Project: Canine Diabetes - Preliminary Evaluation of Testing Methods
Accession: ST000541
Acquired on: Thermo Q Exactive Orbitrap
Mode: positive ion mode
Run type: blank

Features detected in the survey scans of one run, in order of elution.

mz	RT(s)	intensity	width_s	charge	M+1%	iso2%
102.006	661	2.8e5	4	-	-	-
83.517	662	2.3e5	4	-	-	-
73.532	662	1.5e5	4	-	-	-
180.067	662	9.6e4	2	-	-	-
163.075	662	1.5e5	3	-	-	-
239.127	662	2.7e5	3	1	19	-
193.973	662	1.9e5	282	-	-	-
83.517	663	2.0e5	3	-	-	-
163.039	663	2.3e5	2	-	-	-
222.119	663	3.4e5	4	2	30	-
195.065	663	1.2e5	2	-	-	-
102.141	663	7.5e4	2	-	-	-
79.018	664	1.6e5	13	-	-	-
101.925	664	7.5e4	2	-	-	-
102.065	664	7.3e4	1	-	-	-
284.960	664	3.8e5	2	-	-	-
235.113	664	2.3e5	2	2	30	-
89.008	664	2.0e5	3	-	-	-
327.140	664	1.5e5	3	-	-	-
197.625	664	1.1e5	2	-	-	-
223.497	664	8.2e4	2	-	-	-
350.219	664	7.8e4	2	-	-	-
224.495	664	7.5e4	2	-	-	-
213.600	664	2.2e5	2	2	23	-
288.954	664	1.3e5	2	-	-	-
214.600	664	1.0e5	1	-	-	-
234.113	664	1.0e5	2	-	-	-
236.111	664	8.8e4	2	-	-	-
211.132	664	7.5e4	3	-	-	-
286.957	664	4.2e5	2	-	-	-
348.273	664	3.5e5	2	1	24	-
410.220	664	8.2e4	2	-	-	-
203.982	664	6.7e4	2	-	-	-
428.269	665	3.6e5	4	1	17	-
387.273	665	1.5e5	4	1	27	-
177.163	665	1.4e5	2	-	-	-
217.179	665	7.1e4	3	-	-	-
195.174	665	2.9e5	3	1	14	-
235.166	665	8.3e4	3	-	-	-
91.504	666	3.9e5	7	-	-	-
102.006	666	2.5e5	3	-	-	-
616.462	666	2.2e5	4	-	-	-
599.435	666	6.7e4	4	-	-	-
90.504	667	9.7e4	1	-	-	-
621.417	667	7.1e4	4	-	-	-
89.008	667	2.4e5	2	-	-	-
83.517	667	2.0e5	1	-	-	-
102.061	667	3.0e5	7	-	-	-
131.552	667	1.4e5	182	-	-	-
88.076	667	2.9e5	23	-	-	-
175.609	667	6.9e4	2	-	-	-
163.111	668	3.9e5	2	1	12	-
102.007	668	3.0e5	11	-	-	-
82.537	668	2.8e5	15	-	-	-
83.517	668	1.9e5	2	-	-	-
172.169	668	1.1e5	3	-	-	-
73.532	669	1.5e5	1	-	-	-
83.517	669	1.9e5	2	-	-	-
91.008	669	8.4e4	8	-	-	-
70.012	670	5.6e5	3	-	-	-
181.040	670	4.8e5	3	2	20	-
223.063	670	1.6e5	3	-	-	-
325.026	670	7.1e4	2	-	-	-
160.527	670	6.9e4	2	-	-	-
82.022	670	5.3e5	3	-	-	-
124.543	670	3.2e5	205	-	-	-
114.558	670	8.0e4	8	-	-	-
70.012	671	5.2e5	1	-	-	-
157.122	671	2.7e5	8	-	-	-
74.060	671	5.0e5	55	-	-	-
89.008	671	2.4e5	2	-	-	-
92.522	671	2.7e5	16	-	-	-
83.517	671	2.0e5	2	-	-	-
91.504	671	4.1e5	5	-	-	-
83.517	672	2.1e5	3	-	-	-
183.138	672	1.7e5	8	-	-	-
99.014	673	1.5e5	4	-	-	-
89.008	674	2.3e5	1	-	-	-
89.008	675	3.0e5	2	-	-	-
73.532	675	1.5e5	1	-	-	-
102.142	675	1.0e5	3	-	-	-
101.925	675	9.5e4	2	-	-	-
82.022	675	5.2e5	1	-	-	-
195.174	675	6.9e4	4	-	-	-
168.085	675	1.7e5	3	-	-	-
79.018	675	1.4e5	5	-	-	-
197.153	675	2.3e5	4	-	-	-
215.164	676	4.5e5	3	1	13	-
123.550	676	8.4e4	20	-	-	-
82.022	676	4.5e5	1	-	-	-
82.537	676	2.4e5	7	-	-	-
201.112	677	9.5e4	4	-	-	-
252.183	677	1.2e5	13	-	-	-
91.008	677	9.6e4	8	-	-	-
73.532	677	1.4e5	2	-	-	-
92.503	677	6.7e4	8	-	-	-
83.517	677	2.1e5	3	-	-	-
91.504	677	4.3e5	4	-	-	-
89.008	677	2.5e5	2	-	-	-
79.018	677	1.5e5	1	-	-	-
